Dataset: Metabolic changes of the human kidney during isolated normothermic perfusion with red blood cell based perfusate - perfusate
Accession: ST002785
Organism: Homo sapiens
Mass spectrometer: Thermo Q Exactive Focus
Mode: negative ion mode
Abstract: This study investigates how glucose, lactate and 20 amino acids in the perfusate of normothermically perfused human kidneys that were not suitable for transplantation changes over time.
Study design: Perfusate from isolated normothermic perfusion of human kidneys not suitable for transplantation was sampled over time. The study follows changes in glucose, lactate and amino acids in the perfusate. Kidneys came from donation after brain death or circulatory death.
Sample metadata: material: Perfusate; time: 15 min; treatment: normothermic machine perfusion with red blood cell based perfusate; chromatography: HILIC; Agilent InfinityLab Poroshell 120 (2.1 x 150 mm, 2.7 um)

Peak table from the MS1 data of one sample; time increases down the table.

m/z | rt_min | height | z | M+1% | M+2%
96.977 | 21.01 | 1.5e5 | - | - | -
125.900 | 21.03 | 3.7e4 | - | - | -
234.872 | 21.09 | 3.7e4 | - | - | -
238.870 | 21.12 | 4.5e4 | - | - | -
159.894 | 21.13 | 3.7e4 | - | - | -
100.985 | 21.17 | 1.5e5 | - | - | -
96.977 | 21.18 | 1.4e5 | - | - | -
336.898 | 21.20 | 3.9e4 | - | - | -
240.870 | 21.21 | 6.1e4 | - | - | -
370.060 | 21.21 | 1.5e5 | - | - | -
577.135 | 21.21 | 3.4e4 | - | - | -
96.977 | 21.27 | 1.4e5 | - | - | -
98.967 | 21.27 | 6.2e4 | - | - | -
162.893 | 21.32 | 5.2e4 | - | - | -
96.977 | 21.33 | 1.4e5 | - | - | -
156.894 | 21.34 | 3.5e4 | - | - | -
125.900 | 21.35 | 3.5e4 | - | - | -
76.970 | 21.36 | 1.5e5 | - | - | -
176.895 | 21.37 | 3.2e4 | - | - | -
96.977 | 21.39 | 1.5e5 | - | - | -
125.900 | 21.41 | 3.3e4 | - | - | -
237.871 | 21.44 | 4.2e4 | - | - | -
118.933 | 21.46 | 3.4e4 | - | - | -
176.983 | 21.53 | 8.3e4 | - | - | -
96.977 | 21.53 | 1.4e5 | - | - | -
96.977 | 21.57 | 1.3e5 | - | - | -
167.836 | 21.64 | 4.9e4 | - | - | -
96.977 | 21.67 | 1.4e5 | - | - | -
468.029 | 21.68 | 4.8e4 | - | - | -
118.927 | 21.69 | 1.1e5 | - | - | -
96.977 | 21.69 | 1.3e5 | - | - | -
96.977 | 21.73 | 1.3e5 | - | - | -
96.977 | 21.83 | 1.4e5 | - | - | -
114.934 | 21.84 | 1.6e5 | - | - | -
169.834 | 21.84 | 5.8e4 | - | - | -
76.970 | 21.85 | 1.4e5 | - | - | -
257.939 | 21.92 | 3.3e4 | - | - | -
174.956 | 21.96 | 4.9e4 | - | - | -
322.055 | 21.97 | 1.5e5 | - | - | -
161.072 | 22.01 | 3.3e4 | - | - | -
174.956 | 22.05 | 5.0e4 | - | - | -
214.047 | 22.05 | 4.3e4 | - | - | -
198.954 | 22.05 | 5.4e4 | - | - | -
96.977 | 22.11 | 1.2e5 | - | - | -
174.956 | 22.14 | 3.4e4 | - | - | -
248.973 | 22.16 | 2.6e5 | - | - | -
125.900 | 22.27 | 3.2e4 | - | - | -
96.977 | 22.28 | 1.2e5 | - | - | -
189.139 | 22.28 | 8.2e4 | - | - | -
206.163 | 22.30 | 3.2e4 | - | - | -
96.977 | 22.35 | 1.2e5 | - | - | -
123.988 | 22.41 | 9.9e4 | - | - | -
125.900 | 22.41 | 3.3e4 | - | - | -
324.051 | 22.46 | 5.6e4 | - | - | -
84.009 | 22.47 | 1.0e5 | - | - | -
96.977 | 22.49 | 1.2e5 | - | - | -
258.921 | 22.50 | 3.7e4 | - | - | -
404.014 | 22.51 | 9.7e4 | - | - | -
96.977 | 22.53 | 1.2e5 | - | - | -
159.075 | 22.58 | 6.0e4 | - | - | -
96.977 | 22.61 | 1.1e5 | - | - | -
205.159 | 22.63 | 1.8e5 | - | - | -
194.093 | 22.63 | 4.0e4 | - | - | -
192.077 | 22.63 | 3.9e4 | - | - | -
270.088 | 22.67 | 8.4e4 | - | - | -
123.056 | 22.68 | 2.0e5 | - | - | -
209.129 | 22.72 | 4.1e4 | - | - | -
81.046 | 22.72 | 1.0e5 | - | - | -
101.061 | 22.72 | 1.0e5 | - | - | -
161.108 | 22.72 | 9.0e4 | - | - | -
180.078 | 22.72 | 3.9e4 | - | - | -
257.239 | 22.72 | 3.9e4 | - | - | -
96.977 | 22.73 | 1.1e5 | - | - | -
160.954 | 22.74 | 6.7e4 | - | - | -
235.120 | 22.80 | 4.8e4 | - | - | -
131.061 | 22.80 | 3.8e4 | - | - | -
276.931 | 22.80 | 9.2e4 | - | - | -
199.170 | 22.80 | 6.9e4 | - | - | -
311.168 | 22.80 | 6.7e4 | - | - | -
118.004 | 22.82 | 3.8e4 | - | - | -
137.072 | 22.83 | 4.5e4 | - | - | -
115.921 | 22.83 | 3.9e4 | - | - | -
134.080 | 22.84 | 3.2e4 | - | - | -
145.077 | 22.84 | 9.9e4 | - | - | -
215.138 | 22.84 | 4.1e4 | - | - | -
140.986 | 22.86 | 4.2e4 | - | - | -
248.080 | 22.88 | 4.1e4 | - | - | -
217.854 | 22.89 | 2.3e5 | - | - | -
196.912 | 22.89 | 3.8e4 | - | - | -
350.076 | 22.89 | 3.7e4 | - | - | -
132.868 | 22.89 | 1.3e5 | - | - | -
96.977 | 22.89 | 1.1e5 | - | - | -
132.900 | 22.89 | 9.2e4 | - | - | -
196.853 | 22.89 | 4.8e4 | - | - | -
137.892 | 22.89 | 4.7e4 | - | - | -
162.913 | 22.89 | 4.5e4 | - | - | -
83.033 | 22.90 | 1.1e5 | - | - | -
129.092 | 22.91 | 6.5e4 | - | - | -
269.248 | 22.91 | 6.4e4 | - | - | -
194.856 | 22.91 | 5.1e4 | - | - | -
394.867 | 22.91 | 3.7e4 | 1 | 33 | -
243.899 | 22.92 | 2.8e5 | - | - | -
134.865 | 22.92 | 7.1e4 | - | - | -
159.939 | 22.92 | 3.7e4 | - | - | -
150.075 | 22.92 | 3.6e4 | - | - | -
227.201 | 22.93 | 2.0e5 | 1 | 17 | -
245.894 | 22.93 | 1.0e5 | - | - | -
294.831 | 22.93 | 8.9e4 | - | - | -
187.051 | 22.93 | 5.2e4 | - | - | -
214.135 | 22.93 | 2.5e5 | - | - | -
281.248 | 22.93 | 1.5e5 | - | - | -
241.217 | 22.93 | 1.2e5 | - | - | -
253.217 | 22.93 | 1.2e5 | - | - | -
111.020 | 22.93 | 9.0e4 | - | - | -
136.863 | 22.93 | 3.3e4 | - | - | -
206.942 | 22.94 | 2.5e5 | - | - | -
219.175 | 22.94 | 8.2e4 | - | - | -
119.061 | 22.94 | 6.9e4 | - | - | -
218.852 | 22.94 | 5.8e4 | - | - | -
146.024 | 22.94 | 5.6e4 | - | - | -
217.878 | 22.94 | 4.0e4 | - | - | -
339.199 | 22.95 | 4.4e4 | - | - | -
339.926 | 22.95 | 4.3e4 | - | - | -
212.907 | 22.95 | 4.1e4 | - | - | -
214.071 | 22.95 | 2.1e5 | - | - | -
158.956 | 22.95 | 7.4e4 | - | - | -
357.937 | 22.95 | 6.7e4 | - | - | -
87.045 | 22.96 | 8.5e4 | - | - | -
160.935 | 22.96 | 6.2e4 | - | - | -
223.872 | 22.96 | 4.3e4 | - | - | -
210.088 | 22.97 | 1.2e5 | - | - | -
96.986 | 22.97 | 7.3e4 | - | - | -
164.091 | 22.97 | 3.9e4 | - | - | -
135.894 | 22.97 | 1.7e5 | - | - | -
221.104 | 22.97 | 1.7e5 | - | - | -
151.051 | 22.97 | 1.4e5 | 1 | 8 | -
172.088 | 22.97 | 9.6e4 | 1 | 10 | -
148.096 | 22.97 | 8.6e4 | - | - | -
244.897 | 22.97 | 8.6e4 | - | - | -
325.184 | 22.97 | 6.6e4 | - | - | -
175.124 | 22.97 | 5.4e4 | - | - | -
116.010 | 22.97 | 4.4e4 | - | - | -
126.905 | 22.97 | 4.1e4 | - | - | -
319.152 | 22.98 | 3.8e4 | - | - | -
371.055 | 22.99 | 4.9e4 | - | - | -
183.097 | 22.99 | 6.9e4 | - | - | -
101.981 | 22.99 | 4.4e4 | - | - | -
85.999 | 23.00 | 1.4e5 | - | - | -
214.859 | 23.00 | 1.0e5 | - | - | -
105.989 | 23.00 | 4.9e4 | - | - | -
135.093 | 23.01 | 9.1e4 | - | - | -
221.874 | 23.01 | 6.6e4 | - | - | -
201.122 | 23.01 | 6.2e4 | - | - | -
282.252 | 23.01 | 3.4e4 | - | - | -
232.924 | 23.03 | 3.3e4 | - | - | -
